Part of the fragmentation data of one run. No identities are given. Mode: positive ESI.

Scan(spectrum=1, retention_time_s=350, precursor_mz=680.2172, ms2=[(678.397, 54), (453.329, 49), (367.136, 75), (366.138, 191), (365.134, 999), (340.132, 38), (338.106, 151), (337.103, 664), (226.948, 41), (131.087, 46)])

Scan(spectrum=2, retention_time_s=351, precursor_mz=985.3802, ms2=[(904.419, 739), (625.295, 977), (566.281, 782), (565.278, 999), (363.225, 956), (303.212, 869), (207.115, 826), (157.094, 847), (155.082, 847), (95.085, 999)])

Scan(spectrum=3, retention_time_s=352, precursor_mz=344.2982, ms2=[(342.174, 68), (287.018, 85), (283.262, 102), (213.073, 71), (164.077, 111), (163.074, 999), (158.051, 88), (106.036, 105), (105.032, 529), (101.945, 71)])

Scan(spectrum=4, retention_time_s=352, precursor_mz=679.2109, ms2=[(367.138, 81), (366.137, 291), (365.132, 999), (345.112, 42), (338.108, 169), (337.102, 615), (263.044, 47), (231.149, 42), (213.040, 46), (117.076, 49)])

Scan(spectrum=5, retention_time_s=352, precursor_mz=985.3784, ms2=[(981.465, 975), (746.346, 999), (626.302, 828), (424.255, 975), (363.234, 828), (209.129, 828), (203.084, 950), (169.098, 926), (143.082, 950), (105.071, 804)])

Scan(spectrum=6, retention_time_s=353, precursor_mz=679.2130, ms2=[(500.225, 51), (367.132, 51), (366.137, 488), (365.133, 999), (339.112, 80), (338.105, 201), (337.187, 55), (337.103, 880), (135.117, 49), (110.070, 47)])

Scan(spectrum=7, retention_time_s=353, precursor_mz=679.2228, ms2=[(552.533, 28), (367.143, 48), (366.138, 300), (365.302, 28), (365.133, 999), (339.103, 40), (338.105, 105), (337.191, 27), (337.103, 728), (321.693, 34)])

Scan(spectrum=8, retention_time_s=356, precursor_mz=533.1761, ms2=[(521.148, 32), (505.140, 33), (504.137, 84), (503.135, 331), (399.108, 48), (364.122, 34), (363.128, 131), (362.126, 999), (163.073, 94), (105.032, 121)])

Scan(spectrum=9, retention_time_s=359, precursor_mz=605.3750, ms2=[(603.410, 177), (597.390, 165), (596.892, 156), (367.143, 185), (366.133, 510), (365.134, 999), (338.109, 160), (337.099, 321), (261.109, 626), (234.193, 116)])

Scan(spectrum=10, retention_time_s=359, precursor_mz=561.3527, ms2=[(559.406, 492), (553.858, 999), (552.863, 661), (530.846, 492), (496.812, 394), (459.845, 408), (277.211, 732), (276.149, 436), (261.106, 605), (121.063, 478)])

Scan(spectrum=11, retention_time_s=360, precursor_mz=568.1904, ms2=[(385.129, 80), (342.103, 93), (341.099, 457), (194.084, 84), (193.084, 604), (177.109, 33), (150.060, 151), (149.058, 999), (106.036, 53), (105.032, 265)])

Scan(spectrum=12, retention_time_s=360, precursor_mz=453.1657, ms2=[(392.150, 428), (389.220, 571), (282.179, 428), (277.214, 999), (233.186, 650), (188.098, 428), (183.100, 412), (135.073, 444), (131.067, 396), (105.033, 476)])

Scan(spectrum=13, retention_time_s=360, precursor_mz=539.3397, ms2=[(533.326, 677), (531.347, 661), (530.850, 999), (510.004, 532), (501.327, 548), (501.008, 435), (387.240, 451), (365.147, 612), (359.007, 435), (221.145, 661)])

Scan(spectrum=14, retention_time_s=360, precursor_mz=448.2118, ms2=[(406.139, 82), (386.728, 98), (312.200, 77), (171.097, 66), (164.076, 183), (163.074, 999), (150.062, 114), (149.058, 401), (105.033, 173), (91.995, 69)])

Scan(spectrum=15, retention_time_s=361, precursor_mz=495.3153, ms2=[(489.807, 465), (489.307, 681), (487.827, 395), (487.326, 527), (486.828, 999), (433.737, 325), (431.267, 271), (407.204, 271), (323.721, 232), (217.157, 287)])

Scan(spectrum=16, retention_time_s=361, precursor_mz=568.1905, ms2=[(385.135, 56), (343.101, 48), (342.101, 101), (341.100, 486), (194.087, 69), (193.084, 500), (150.062, 99), (149.058, 999), (106.034, 45), (105.033, 189)])

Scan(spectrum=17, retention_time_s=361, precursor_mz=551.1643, ms2=[(536.989, 77), (341.091, 108), (337.102, 77), (261.109, 86), (194.088, 129), (193.085, 302), (150.060, 185), (149.058, 999), (106.034, 105), (105.032, 417)])

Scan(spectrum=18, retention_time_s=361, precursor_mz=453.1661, ms2=[(451.277, 135), (377.191, 183), (316.184, 140), (315.176, 294), (178.097, 183), (177.089, 999), (141.114, 222), (123.044, 130), (115.073, 493), (105.033, 328)])

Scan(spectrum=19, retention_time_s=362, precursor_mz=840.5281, ms2=[(825.561, 603), (823.539, 562), (469.178, 541), (277.218, 957), (233.187, 999), (147.081, 749), (134.068, 583), (121.064, 729), (119.046, 500), (117.066, 562)])

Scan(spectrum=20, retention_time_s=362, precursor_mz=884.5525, ms2=[(867.562, 777), (810.127, 380), (416.753, 380), (385.181, 380), (350.793, 428), (349.138, 476), (265.144, 412), (233.194, 999), (145.097, 539), (121.059, 460)])

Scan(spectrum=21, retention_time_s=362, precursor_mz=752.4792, ms2=[(736.490, 677), (735.490, 999), (410.256, 457), (391.193, 457), (365.276, 457), (277.212, 677), (233.192, 559), (221.135, 660), (215.053, 491), (133.088, 593)])

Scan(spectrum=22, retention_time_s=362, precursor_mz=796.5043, ms2=[(779.527, 999), (727.794, 724), (554.217, 674), (451.284, 799), (391.198, 899), (297.195, 624), (277.198, 649), (243.122, 624), (208.121, 674), (147.081, 649)])

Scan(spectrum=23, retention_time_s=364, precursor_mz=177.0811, ms2=[(123.042, 415), (106.036, 120), (105.099, 115), (105.032, 999)])

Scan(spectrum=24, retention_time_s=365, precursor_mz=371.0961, ms2=[(369.116, 139), (368.143, 61), (310.090, 109), (309.090, 60), (295.045, 72), (208.965, 62), (191.007, 89), (164.077, 110), (163.074, 999), (105.032, 913)])

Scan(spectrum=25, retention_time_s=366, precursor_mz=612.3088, ms2=[(595.308, 155), (577.299, 228), (473.273, 140), (401.215, 416), (377.193, 483), (317.129, 216), (273.168, 427), (177.089, 999), (111.042, 138), (105.032, 286)])

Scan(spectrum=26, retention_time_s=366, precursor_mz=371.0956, ms2=[(355.242, 64), (353.271, 150), (316.000, 64), (309.091, 128), (203.018, 86), (191.016, 95), (165.002, 89), (164.075, 103), (163.073, 676), (105.031, 999)])

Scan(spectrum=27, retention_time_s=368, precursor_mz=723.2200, ms2=[(679.358, 15), (523.588, 16), (384.112, 44), (383.109, 110), (382.260, 15), (382.110, 261), (381.108, 999), (365.131, 17), (245.137, 20), (204.108, 17)])

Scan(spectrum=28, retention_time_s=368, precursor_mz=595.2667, ms2=[(577.299, 195), (473.268, 290), (401.213, 348), (377.193, 656), (273.167, 337), (178.092, 211), (177.090, 999), (163.073, 350), (111.042, 130), (105.032, 433)])

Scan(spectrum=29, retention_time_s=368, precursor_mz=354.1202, ms2=[(335.280, 194), (331.183, 213), (321.283, 213), (303.065, 213), (294.111, 213), (293.116, 407), (293.001, 213), (253.086, 223), (163.074, 999), (105.032, 893)])

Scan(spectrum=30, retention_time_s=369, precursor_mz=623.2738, ms2=[(620.359, 645), (603.336, 584), (602.332, 584), (427.114, 369), (423.197, 507), (365.129, 492), (362.121, 999), (279.094, 384), (201.115, 569), (134.084, 430)])

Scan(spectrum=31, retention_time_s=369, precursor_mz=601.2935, ms2=[(402.223, 149), (401.212, 135), (365.134, 565), (362.125, 156), (261.107, 163), (201.109, 999), (129.054, 225), (119.085, 135), (111.044, 517), (105.033, 160)])

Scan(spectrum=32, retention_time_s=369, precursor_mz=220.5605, ms2=[(218.068, 400), (215.023, 206), (209.062, 999), (200.056, 222), (197.009, 181), (179.000, 278), (164.077, 144), (163.074, 125), (157.048, 97), (105.032, 802)])

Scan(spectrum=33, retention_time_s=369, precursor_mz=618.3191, ms2=[(603.325, 142), (602.324, 439), (601.319, 999), (438.360, 105), (398.098, 87), (365.136, 99), (202.114, 133), (201.109, 343), (129.053, 278), (111.042, 356)])

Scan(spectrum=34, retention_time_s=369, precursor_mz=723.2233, ms2=[(552.776, 58), (401.186, 49), (383.114, 152), (382.112, 418), (381.107, 999), (376.706, 42), (365.134, 73), (241.129, 40), (221.953, 44), (117.089, 51)])

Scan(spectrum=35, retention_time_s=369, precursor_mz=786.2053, ms2=[(573.764, 97), (464.096, 135), (463.106, 284), (462.105, 999), (445.097, 146), (444.093, 576), (340.072, 123), (220.058, 112), (179.000, 127), (105.031, 363)])

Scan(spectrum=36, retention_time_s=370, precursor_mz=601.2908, ms2=[(456.088, 74), (450.763, 68), (367.248, 68), (366.139, 183), (365.132, 999), (319.998, 66), (317.102, 66), (261.106, 268), (215.123, 66), (183.124, 66)])

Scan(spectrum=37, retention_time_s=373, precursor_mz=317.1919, ms2=[(299.262, 60), (263.238, 103), (165.135, 65), (151.066, 75), (150.063, 108), (149.058, 999), (111.111, 58), (109.034, 60), (106.036, 115), (105.032, 216)])

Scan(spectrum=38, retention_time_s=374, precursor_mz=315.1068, ms2=[(313.157, 107), (229.086, 66), (177.091, 148), (165.092, 66), (150.060, 195), (149.058, 999), (133.100, 66), (105.032, 678), (98.974, 66), (91.050, 72)])

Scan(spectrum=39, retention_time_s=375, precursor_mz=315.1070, ms2=[(313.160, 124), (300.295, 56), (287.096, 66), (231.152, 56), (180.975, 63), (177.088, 88), (150.064, 146), (149.058, 999), (106.036, 195), (105.031, 314)])

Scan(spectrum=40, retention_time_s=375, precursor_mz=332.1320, ms2=[(314.178, 47), (307.169, 43), (304.221, 43), (294.210, 45), (272.196, 47), (165.061, 47), (150.060, 182), (149.058, 999), (105.032, 210), (96.957, 45)])

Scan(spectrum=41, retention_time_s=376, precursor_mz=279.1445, ms2=[(275.147, 120), (245.222, 208), (212.031, 95), (203.180, 91), (193.156, 124), (183.169, 91), (150.026, 146), (149.022, 999), (137.128, 87), (121.027, 106)])

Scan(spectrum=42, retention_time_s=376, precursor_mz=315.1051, ms2=[(281.101, 67), (232.935, 61), (181.161, 61), (178.085, 59), (177.091, 164), (165.163, 69), (163.123, 59), (150.061, 92), (149.058, 999), (105.032, 248)])

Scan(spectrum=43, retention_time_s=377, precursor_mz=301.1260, ms2=[(282.275, 564), (259.246, 564), (239.037, 589), (196.040, 615), (178.095, 615), (177.089, 999), (163.069, 564), (139.071, 615), (113.056, 589), (105.033, 640)])

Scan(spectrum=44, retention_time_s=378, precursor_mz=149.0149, ms2=[(139.995, 123), (121.027, 999), (106.036, 107), (105.031, 595), (93.035, 152), (91.055, 112)])

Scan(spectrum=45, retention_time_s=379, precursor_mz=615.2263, ms2=[(596.400, 44), (595.399, 41), (339.105, 36), (338.185, 31), (338.105, 196), (337.102, 999), (330.926, 36), (227.201, 30), (215.146, 32), (160.989, 28)])

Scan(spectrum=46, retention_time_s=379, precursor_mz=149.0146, ms2=[(132.002, 169), (130.006, 187), (123.080, 169), (122.027, 187), (121.027, 339), (107.044, 214), (106.026, 187), (105.031, 999)])

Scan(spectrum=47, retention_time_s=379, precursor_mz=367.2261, ms2=[(365.208, 24), (365.134, 999), (304.919, 18), (294.872, 16), (281.811, 20), (249.198, 17), (243.097, 29), (225.146, 18), (213.005, 16), (123.080, 16)])

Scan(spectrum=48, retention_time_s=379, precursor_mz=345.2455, ms2=[(327.201, 59), (326.015, 57), (255.193, 145), (169.165, 61), (164.077, 218), (163.074, 999), (129.054, 134), (111.043, 98), (106.036, 134), (105.032, 490)])

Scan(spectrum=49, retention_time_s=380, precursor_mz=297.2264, ms2=[(280.235, 290), (279.228, 456), (252.242, 166), (177.092, 200), (169.121, 999), (155.142, 200), (137.129, 166), (127.110, 185), (109.101, 339), (95.086, 177)])

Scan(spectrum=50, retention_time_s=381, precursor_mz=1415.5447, ms2=[(1412.644, 569), (1410.624, 492), (1357.591, 569), (1356.574, 999), (1355.587, 922), (1296.575, 676), (1295.564, 615), (473.196, 446), (443.200, 815), (341.270, 769)])

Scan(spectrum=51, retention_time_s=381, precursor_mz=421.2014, ms2=[(419.267, 127), (418.183, 62), (411.224, 67), (353.198, 67), (342.265, 327), (341.264, 999), (177.086, 65), (149.053, 62), (134.091, 59), (109.100, 84)])

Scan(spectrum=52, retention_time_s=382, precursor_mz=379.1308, ms2=[(376.718, 523), (343.282, 500), (337.100, 999), (334.146, 571), (323.650, 619), (201.108, 571), (195.136, 642), (159.115, 547), (120.051, 547), (105.031, 619)])

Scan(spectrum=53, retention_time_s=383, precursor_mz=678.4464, ms2=[(676.446, 32), (664.798, 35), (518.406, 45), (415.059, 45), (367.243, 49), (367.138, 108), (366.136, 244), (365.134, 999), (338.104, 109), (337.103, 626)])

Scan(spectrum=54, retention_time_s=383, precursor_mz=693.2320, ms2=[(656.132, 88), (548.247, 88), (381.153, 84), (380.151, 186), (379.148, 999), (366.140, 105), (344.942, 91), (337.105, 389), (258.252, 84), (188.097, 102)])

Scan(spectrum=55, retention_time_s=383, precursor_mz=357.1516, ms2=[(355.279, 146), (296.058, 58), (264.998, 65), (177.087, 207), (164.076, 110), (163.074, 999), (126.123, 63), (119.048, 133), (111.047, 55), (105.031, 188)])

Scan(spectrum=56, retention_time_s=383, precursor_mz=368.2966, ms2=[(366.135, 999), (337.260, 57), (307.261, 75), (227.124, 50), (197.077, 53), (177.091, 48), (168.081, 48), (122.074, 48), (106.083, 301), (91.048, 46)])

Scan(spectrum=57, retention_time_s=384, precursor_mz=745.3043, ms2=[(743.462, 733), (742.379, 844), (623.303, 755), (331.190, 555), (201.108, 999), (149.065, 533), (144.092, 622), (117.085, 533), (111.042, 666), (105.031, 977)])

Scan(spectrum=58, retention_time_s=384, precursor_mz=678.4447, ms2=[(661.450, 58), (597.384, 37), (366.138, 374), (365.133, 999), (338.106, 174), (337.101, 493), (291.220, 41), (134.942, 36), (133.087, 39), (93.070, 34)])

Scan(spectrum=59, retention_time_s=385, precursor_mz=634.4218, ms2=[(618.426, 345), (617.425, 492), (339.148, 146), (338.105, 298), (337.101, 999), (292.234, 157), (291.224, 167), (145.101, 157), (132.094, 152), (117.070, 157)])

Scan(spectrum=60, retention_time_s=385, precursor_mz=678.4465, ms2=[(662.456, 62), (661.453, 167), (366.136, 209), (365.133, 999), (339.110, 73), (338.103, 123), (337.103, 484), (247.199, 68), (131.071, 48), (105.032, 67)])

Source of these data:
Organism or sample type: Homo sapiens
Mass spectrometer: maXis
Study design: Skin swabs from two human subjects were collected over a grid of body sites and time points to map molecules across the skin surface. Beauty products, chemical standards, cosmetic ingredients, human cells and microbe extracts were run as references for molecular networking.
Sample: material: skin swab
Data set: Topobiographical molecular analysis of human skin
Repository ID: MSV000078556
